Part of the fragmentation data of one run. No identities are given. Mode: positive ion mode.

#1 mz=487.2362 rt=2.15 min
m/e  INTENSITY
487.236  999
485.692  11
469.219  10
444.250  8
443.326  8
431.177  8
427.203  9
281.133  9
281.071  180
235.110  264
217.098  107
197.011  9
151.052  47
149.035  11

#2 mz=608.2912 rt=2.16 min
m/e  INTENSITY
608.292  999
591.463  105
591.344  17
573.454  21
573.433  16
548.292  42
548.270  40
419.362  25
352.228  16
279.230  28
277.213  17
184.071  43
100.114  202
83.087  18

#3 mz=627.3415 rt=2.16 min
m/e  INTENSITY
627.350  999
610.450  19
610.262  37
610.251  34
574.454  18
569.232  18
567.312  18
554.214  48
531.289  23
498.217  23
371.240  19
219.175  19
139.123  63
97.077  347

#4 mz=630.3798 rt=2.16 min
m/e  INTENSITY
630.377  999
628.364  35
531.273  908
411.181  119
397.202  233
307.118  74
263.129  178
235.148  39
133.066  102
119.087  318
100.114  230
83.088  34

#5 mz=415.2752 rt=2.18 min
m/e  INTENSITY
415.279  148
355.217  192
295.195  999

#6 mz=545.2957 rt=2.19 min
m/e  INTENSITY
545.289  999
543.678  34
528.346  18
504.304  23
487.235  58
486.269  276
485.293  33
485.137  46
444.115  50
441.305  32
340.290  22
235.112  25
184.073  17
59.063  53

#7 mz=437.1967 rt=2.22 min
m/e  INTENSITY
437.194  999
377.198  648
355.215  25
336.226  21
336.211  23
303.118  33
295.194  315

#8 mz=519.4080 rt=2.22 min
m/e  INTENSITY
519.403  999
502.395  25
501.402  25
484.385  22
483.369  17
460.254  50
459.283  18
459.199  54
434.152  25
377.086  18
369.278  16
303.234  26
295.194  22
239.162  71

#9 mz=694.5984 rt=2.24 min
m/e  INTENSITY
694.600  999
692.394  10
634.440  154
633.440  11
595.500  27
579.535  113
577.486  21
574.421  140
573.437  11
573.408  19
378.204  14
279.231  9
100.113  136
83.088  9

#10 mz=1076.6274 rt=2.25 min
m/e  INTENSITY
1076.636  710
1016.705  80
1016.576  30
972.556  39
820.557  72
721.536  68
546.356  999
546.318  44
531.279  80
487.291  42
341.306  35

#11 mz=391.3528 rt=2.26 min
m/e  INTENSITY
391.357  635
331.148  76
279.160  90
235.148  45
167.033  120
149.023  999
71.087  42
59.063  151

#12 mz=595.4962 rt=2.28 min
m/e  INTENSITY
595.501  999
578.482  70
577.483  888
560.475  225
559.469  410
535.374  35
535.189  96
463.376  44
435.346  156
405.371  83
391.359  102
375.358  37
279.231  90
100.114  74

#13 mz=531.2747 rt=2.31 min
m/e  INTENSITY
531.276  999
472.314  34
411.181  59
397.204  78
380.197  14
307.118  33
279.125  17
263.126  43
243.103  15
235.146  24
135.080  12
133.065  81
119.086  393

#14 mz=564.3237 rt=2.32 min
m/e  INTENSITY
564.325  999
547.442  37
529.429  33
505.254  33
465.220  129
331.146  588
313.133  23
251.141  20
237.164  61
235.148  432
225.069  21
223.148  66
220.124  72
100.112  43

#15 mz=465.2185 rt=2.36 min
m/e  INTENSITY
447.376  42
405.225  48
361.212  49
361.192  42
331.145  962
313.136  95
281.106  80
251.136  45
237.163  227
235.148  999
225.069  90
223.147  148
220.126  370
119.083  34

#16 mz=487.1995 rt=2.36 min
m/e  INTENSITY
487.202  999
470.393  14
444.247  10
443.300  13
427.273  13
367.294  14
367.262  17
367.253  15
353.128  57
341.302  55
307.234  69
219.055  86
157.061  20
146.980  19

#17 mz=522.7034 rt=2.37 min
m/e  INTENSITY
505.422  190
504.413  514
487.368  74
468.400  146
392.362  67
347.290  94
184.073  999
104.104  121
88.119  32
86.093  47

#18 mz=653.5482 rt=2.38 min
m/e  INTENSITY
653.548  999
636.309  9
636.294  8
635.383  6
617.487  6
600.485  8
593.489  11
580.226  23
525.367  11
371.248  6
371.228  56
185.076  11
184.072  17
59.063  104

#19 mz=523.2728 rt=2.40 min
m/e  INTENSITY
523.273  999
505.435  125
505.410  17
487.429  60
463.259  27
463.227  132
459.425  21
459.221  32
403.215  546
341.307  18
321.208  65
185.075  19
184.072  20
59.064  102

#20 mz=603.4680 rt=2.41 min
m/e  INTENSITY
603.467  703
321.211  999

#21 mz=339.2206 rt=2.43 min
m/e  INTENSITY
321.274  35
321.212  999
256.172  52
219.020  43
158.994  70
100.111  36
98.976  42

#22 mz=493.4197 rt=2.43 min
m/e  INTENSITY
493.423  999
476.311  156
476.283  51
458.359  57
433.209  48
433.155  199
412.091  40
377.091  85
364.168  44
335.177  112
271.206  41
263.177  40
223.055  74
59.063  90

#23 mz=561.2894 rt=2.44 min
m/e  INTENSITY
561.286  999
559.488  25
543.482  20
525.462  10
525.447  15
501.146  14
491.210  19
487.267  37
479.207  9
479.176  18
441.162  9
403.196  8
321.231  15
59.063  73

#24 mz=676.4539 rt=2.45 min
m/e  INTENSITY
676.454  999
616.174  645
557.163  26
184.073  201

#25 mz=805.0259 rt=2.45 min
m/e  INTENSITY
805.025  999
786.970  23
745.473  34
546.372  19
543.340  38
524.376  57
522.323  139
506.357  9
500.795  51
491.805  36
459.205  35
104.109  36

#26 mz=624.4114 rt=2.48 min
m/e  INTENSITY
624.412  999
622.414  20
589.474  84
564.181  19
562.333  28
562.312  24
561.373  25
553.472  47
525.372  292
524.372  91
184.068  35
104.112  16
100.112  43
59.064  148

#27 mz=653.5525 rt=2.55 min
m/e  INTENSITY
653.545  944
637.305  999
636.297  113
581.247  330
525.186  45
184.071  37
59.063  109

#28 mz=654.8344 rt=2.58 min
m/e  INTENSITY
638.309  491
637.304  999
582.245  151
581.242  529
526.183  36
525.180  154
469.115  31
393.086  48
337.024  46

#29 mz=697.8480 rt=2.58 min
m/e  INTENSITY
697.844  198
660.285  34
659.287  970
638.308  310
638.160  47
637.304  999
582.260  50
582.239  52
581.245  400
525.180  90
393.089  47
100.112  66

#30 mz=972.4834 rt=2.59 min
m/e  INTENSITY
972.479  264
654.331  337
638.306  57
637.303  999
581.242  151

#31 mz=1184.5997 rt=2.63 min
m/e  INTENSITY
1184.600  463
654.332  48
637.306  125
548.302  91
531.275  999
397.201  55

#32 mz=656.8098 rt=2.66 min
m/e  INTENSITY
656.807  261
654.334  130
640.313  86
639.311  999
638.312  58
637.304  830
583.247  395
582.244  98
581.240  296
527.188  62
526.183  58
525.179  74
337.025  31

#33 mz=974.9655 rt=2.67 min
m/e  INTENSITY
974.956  999
659.287  683
655.318  34
654.330  287
639.320  71
639.302  88
638.299  109
637.303  917
582.277  80
581.244  102

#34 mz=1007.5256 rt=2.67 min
m/e  INTENSITY
947.557  206
947.510  855
946.515  262
887.651  145
724.422  147
724.373  360
655.323  195
638.312  233
637.302  781
581.238  110
371.301  405
370.300  908
369.297  999
354.353  132

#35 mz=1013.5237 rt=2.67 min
m/e  INTENSITY
1013.510  762
953.685  66
953.503  119
893.283  134
893.259  57
736.440  125
736.405  907
659.286  92
654.326  454
637.308  999
581.241  93
377.331  75
377.169  75
376.327  58

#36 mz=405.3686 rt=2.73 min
m/e  INTENSITY
405.364  999
388.187  27
370.277  70
322.232  65
322.203  46
322.175  49
319.273  98
301.199  32
278.201  61
243.100  47
241.028  94
100.114  70
84.097  33
59.063  221

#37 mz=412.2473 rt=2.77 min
m/e  INTENSITY
412.252  999
395.362  58
395.352  35
377.346  34
325.285  74
325.193  42
208.175  85
134.065  48
133.066  41
100.112  991
88.114  49
83.088  83
59.064  36

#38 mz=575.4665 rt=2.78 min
m/e  INTENSITY
575.464  999
557.448  308
543.411  37
539.446  100
521.427  52
461.364  27
447.348  43
433.344  48
433.155  162
403.354  28
377.089  100
321.031  40
279.226  38
171.102  33

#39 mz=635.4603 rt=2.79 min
m/e  INTENSITY
635.459  999
553.256  31
536.287  28
535.301  8
532.282  10
515.329  12
373.232  7
355.213  215
337.208  33
101.115  7
59.063  20

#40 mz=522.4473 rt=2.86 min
m/e  INTENSITY
505.421  999
504.348  189
487.419  884
469.399  778
375.331  67
361.309  87
261.182  99
251.196  158
207.197  99
184.073  308
163.146  78
132.136  68
100.111  196
95.085  78

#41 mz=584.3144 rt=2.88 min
m/e  INTENSITY
584.314  999
567.452  37
539.255  816
483.192  125
373.100  28
253.122  29
231.076  43
175.016  54
159.080  185

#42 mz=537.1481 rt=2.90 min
m/e  INTENSITY
537.153  45
519.129  67
481.157  999
425.093  80
371.102  298
355.068  310
281.050  105
274.993  170
267.011  62
229.028  213
223.061  101
215.084  59
211.017  331
207.032  58

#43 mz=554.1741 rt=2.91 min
m/e  INTENSITY
554.176  272
537.150  108
519.140  57
371.102  999
355.070  698
341.019  36
297.083  57
281.051  213
266.999  184
223.064  256
207.032  86

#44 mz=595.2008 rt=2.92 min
m/e  INTENSITY
595.201  999
578.481  218
577.492  58
577.462  23
560.476  254
559.489  42
551.285  66
542.462  69
541.461  50
535.364  28
535.216  22
405.367  65
319.217  26
59.064  267

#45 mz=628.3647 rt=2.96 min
m/e  INTENSITY
611.492  67
611.432  67
611.396  206
531.267  186
505.265  35
435.370  70
435.357  34
434.370  108
220.178  682
219.174  999
167.066  42
119.085  64
100.117  62
97.076  41

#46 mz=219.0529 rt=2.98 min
m/e  INTENSITY
219.051  31
159.033  332
158.998  223
98.975  999
71.954  32
54.989  75

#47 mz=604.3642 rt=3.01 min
m/e  INTENSITY
604.358  999
587.459  49
587.323  209
531.295  13
531.267  108
505.293  10
436.169  49
435.163  73
399.166  9
381.325  18
229.000  10
100.113  16
88.122  11
74.098  164

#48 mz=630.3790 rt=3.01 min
m/e  INTENSITY
630.379  999
531.275  742
411.180  50
397.200  101
307.119  30
263.127  66
133.065  41
119.086  168
100.114  279

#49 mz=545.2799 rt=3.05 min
m/e  INTENSITY
545.284  935
527.401  75
485.208  93
439.208  76
435.169  999
397.192  82
381.283  56
379.109  149
323.224  98
321.238  101
229.003  345
183.042  119
165.028  51
119.086  56

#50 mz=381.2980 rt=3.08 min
m/e  INTENSITY
381.298  999
363.327  16
346.190  8
323.225  119
323.201  11
282.190  25
280.174  7
280.124  14
209.183  9
195.111  12
185.095  17
100.113  15
84.081  6

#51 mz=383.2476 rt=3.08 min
m/e  INTENSITY
383.252  298
323.226  999

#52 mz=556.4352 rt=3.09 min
m/e  INTENSITY
556.441  999
539.455  27
539.405  41
539.259  129
521.410  54
521.303  47
498.283  125
497.296  46
496.190  106
373.090  38
371.229  211
357.062  61
177.111  71
133.085  40

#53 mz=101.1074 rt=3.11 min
m/e  INTENSITY
84.091  999
83.087  94
60.049  34
59.064  510
56.061  957
55.058  454

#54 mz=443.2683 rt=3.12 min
m/e  INTENSITY
443.266  432
383.246  262
323.226  999
309.209  318

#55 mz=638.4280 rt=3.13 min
m/e  INTENSITY
638.422  999
621.414  11
621.312  38
603.488  5
593.363  43
585.490  11
582.245  26
578.306  7
526.190  13
525.187  6
419.236  15
363.162  11
307.100  7
59.063  135

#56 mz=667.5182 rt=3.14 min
m/e  INTENSITY
667.519  999
607.496  175
383.247  47
323.226  207
309.210  183

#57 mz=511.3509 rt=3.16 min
m/e  INTENSITY
511.355  999
509.796  15
476.406  7
475.443  11
455.134  7
451.304  29
451.282  18
451.253  11
412.328  7
391.273  25
331.214  16
185.074  7
184.070  26
59.064  168

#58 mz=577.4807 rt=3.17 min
m/e  INTENSITY
577.477  999
559.471  497
541.465  93
532.273  21
523.457  50
523.437  20
463.381  21
449.366  67
435.350  41
419.390  79
411.325  19
405.370  62
293.251  18
277.215  20

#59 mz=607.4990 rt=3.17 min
m/e  INTENSITY
607.497  988
431.393  54
323.227  999

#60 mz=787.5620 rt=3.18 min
m/e  INTENSITY
787.559  999
727.542  235
667.517  99
653.499  62
635.497  54
443.345  29
443.261  979
401.259  33
383.246  53
309.211  116
184.071  33

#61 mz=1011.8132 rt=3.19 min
m/e  INTENSITY
1011.810  999
727.542  105
667.518  870
309.211  35

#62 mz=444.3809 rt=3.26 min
m/e  INTENSITY
444.379  999
399.246  21
324.230  35
100.113  16
59.063  447

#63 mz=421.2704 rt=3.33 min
m/e  INTENSITY
421.273  815
404.347  407
386.337  999
339.286  31
322.185  53
314.008  53
300.971  59
260.154  34
257.000  100
198.961  66
169.025  811
113.001  149
94.987  37
71.051  50

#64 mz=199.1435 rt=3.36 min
m/e  INTENSITY
199.144  999
180.979  90
158.012  181
157.973  281
157.097  275
139.086  53
129.103  146
116.077  48
115.051  96
98.976  267
98.961  103
97.996  55
57.937  105
55.000  58

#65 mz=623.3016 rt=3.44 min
m/e  INTENSITY
623.300  999
606.518  8
605.449  7
579.173  32
563.375  15
563.226  24
538.267  7
521.226  7
481.206  9
452.231  9
417.148  7
100.114  11
88.113  9
59.063  85

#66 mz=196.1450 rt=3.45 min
m/e  INTENSITY
196.143  570
179.099  95
161.090  39
154.978  927
154.096  276
151.096  50
137.070  36
133.080  35
113.993  81
113.951  999
112.051  303
71.941  102
69.962  155
54.939  75

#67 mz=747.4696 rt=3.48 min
m/e  INTENSITY
747.475  999
730.458  175
730.426  192
729.525  84
687.470  110
687.358  82
674.383  495
618.315  891
600.296  65
562.257  374
506.192  550
400.154  84
184.072  118
177.088  213

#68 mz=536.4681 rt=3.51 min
m/e  INTENSITY
536.466  999
519.448  284
519.426  126
519.349  126
483.411  365
476.317  604
437.372  869
419.361  113
419.343  454
281.053  418
171.144  145
133.092  192
100.111  789
83.095  76

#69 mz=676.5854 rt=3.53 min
m/e  INTENSITY
676.585  999
616.435  40
616.178  360
614.818  16
577.502  21
559.473  54
535.439  15
286.310  47
279.227  27
100.113  156
83.086  11

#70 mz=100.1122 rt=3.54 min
m/e  INTENSITY
100.114  615
83.087  759
55.058  999
53.041  44

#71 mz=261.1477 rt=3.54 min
m/e  INTENSITY
226.196  76
220.089  100
201.059  247
200.028  47
177.093  89
160.036  202
159.997  287
159.034  138
158.991  148
141.010  40
141.005  157
139.999  314
99.979  228
98.976  999

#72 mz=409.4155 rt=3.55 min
m/e  INTENSITY
409.413  388
392.288  999
349.259  92
310.312  35
280.158  69
279.154  69
195.136  33
168.035  107
167.032  121
150.027  420
149.023  870
100.113  408
83.088  38
71.089  35

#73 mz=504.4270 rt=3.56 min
m/e  INTENSITY
504.426  353
446.375  389
428.363  999
337.210  39
165.088  47
164.082  38
59.063  30

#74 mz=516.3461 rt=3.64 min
m/e  INTENSITY
516.343  999
481.359  17
457.293  62
434.966  25
417.218  24
396.281  63
355.219  25
343.254  29
337.243  58
323.232  74
219.175  67
126.103  13
120.086  22
100.112  355

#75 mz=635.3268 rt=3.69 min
m/e  INTENSITY
635.321  999
579.262  184
575.299  17
523.198  147
467.139  75
411.081  14
361.094  41
335.180  16
279.112  13
271.208  21
241.200  11
219.174  30
215.147  12
163.111  19

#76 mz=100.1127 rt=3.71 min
m/e  INTENSITY
100.114  529
83.087  676
55.058  999
53.042  48

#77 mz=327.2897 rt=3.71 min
m/e  INTENSITY
327.294  999
309.282  297
268.128  156
251.001  762
242.188  153
228.191  174
228.094  174
215.025  526
174.991  633
155.083  245
153.065  264
152.059  331
100.113  805
98.985  680

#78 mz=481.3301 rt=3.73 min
m/e  INTENSITY
481.326  364
464.434  30
464.409  68
463.322  53
428.365  145
421.271  176
327.288  999
257.001  49
169.024  80
100.112  41
88.112  63
59.063  36

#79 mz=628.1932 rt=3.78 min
m/e  INTENSITY
628.194  681
611.171  54
593.159  84
445.120  298
429.090  144
371.102  999
355.071  885
341.018  182
297.083  76
281.051  200
266.999  191
241.075  31
223.064  249
207.032  65

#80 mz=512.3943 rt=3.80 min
m/e  INTENSITY
512.402  999
495.370  475
477.354  253
467.369  364
449.359  233
431.352  114
421.366  673
417.333  73
407.351  114
379.358  263
363.331  74
361.306  77
327.199  181
323.326  84

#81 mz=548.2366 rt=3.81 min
m/e  INTENSITY
548.237  523
531.430  88
531.289  40
531.208  338
365.168  45
355.070  202
291.146  293
266.995  66
217.125  999
191.056  52
175.078  73
175.060  138
159.085  96
117.035  49

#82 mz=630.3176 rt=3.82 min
m/e  INTENSITY
595.157  136
447.118  360
431.088  171
373.099  999
372.101  335
371.100  566
357.068  817
356.069  334
355.070  447
343.016  152
281.051  140
266.999  142
225.060  129
223.063  240

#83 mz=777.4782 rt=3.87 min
m/e  INTENSITY
777.482  999
760.514  134
759.507  194
742.417  199
717.380  208
673.258  95
648.322  322
618.180  568
616.184  145
592.366  124
592.343  118
524.267  108
219.172  406
100.114  185

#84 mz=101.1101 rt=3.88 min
m/e  INTENSITY
101.111  999
84.091  359
83.084  25
60.051  21
59.063  268
56.060  227
55.058  138
54.044  17

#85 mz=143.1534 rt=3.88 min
m/e  INTENSITY
143.154  999
102.092  43
101.951  5
101.108  124
101.036  9
84.083  85
83.002  11
60.083  9
60.047  15
59.063  113

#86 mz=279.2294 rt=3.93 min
m/e  INTENSITY
279.228  162
219.090  217
219.055  264
219.018  60
205.086  148
201.047  661
196.107  30
173.053  72
159.033  785
158.997  557
149.023  905
121.029  31
98.976  999
88.113  66

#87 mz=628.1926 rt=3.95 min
m/e  INTENSITY
628.193  854
611.280  184
593.157  175
529.341  97
517.256  125
445.122  300
429.089  189
371.103  999
355.071  882
341.017  231
281.054  234
266.998  180
223.066  230
100.114  92

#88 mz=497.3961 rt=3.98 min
m/e  INTENSITY
497.392  999
480.406  39
480.374  58
462.417  151
415.271  250
398.356  70
396.235  35
377.199  68
283.177  59
184.072  140
100.112  53
85.025  24
62.982  14
59.062  178

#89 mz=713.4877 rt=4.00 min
m/e  INTENSITY
713.481  999
695.561  44
654.445  125
653.401  43
653.336  75
614.432  83
614.181  180
602.007  41
530.451  80
528.274  222
416.135  77
415.301  57
219.174  156
163.112  65

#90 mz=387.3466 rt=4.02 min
m/e  INTENSITY
370.203  275
369.345  746
369.329  275
352.259  269
327.076  897
324.320  999
313.270  190
304.181  437
267.265  175
215.141  499
173.129  699
101.115  144
100.117  197
74.097  185

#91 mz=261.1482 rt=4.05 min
m/e  INTENSITY
201.063  65
201.025  183
160.048  58
160.035  185
160.001  393
159.033  179
158.993  172
144.926  55
141.006  72
140.005  311
99.983  278
99.011  68
98.976  999
54.986  56

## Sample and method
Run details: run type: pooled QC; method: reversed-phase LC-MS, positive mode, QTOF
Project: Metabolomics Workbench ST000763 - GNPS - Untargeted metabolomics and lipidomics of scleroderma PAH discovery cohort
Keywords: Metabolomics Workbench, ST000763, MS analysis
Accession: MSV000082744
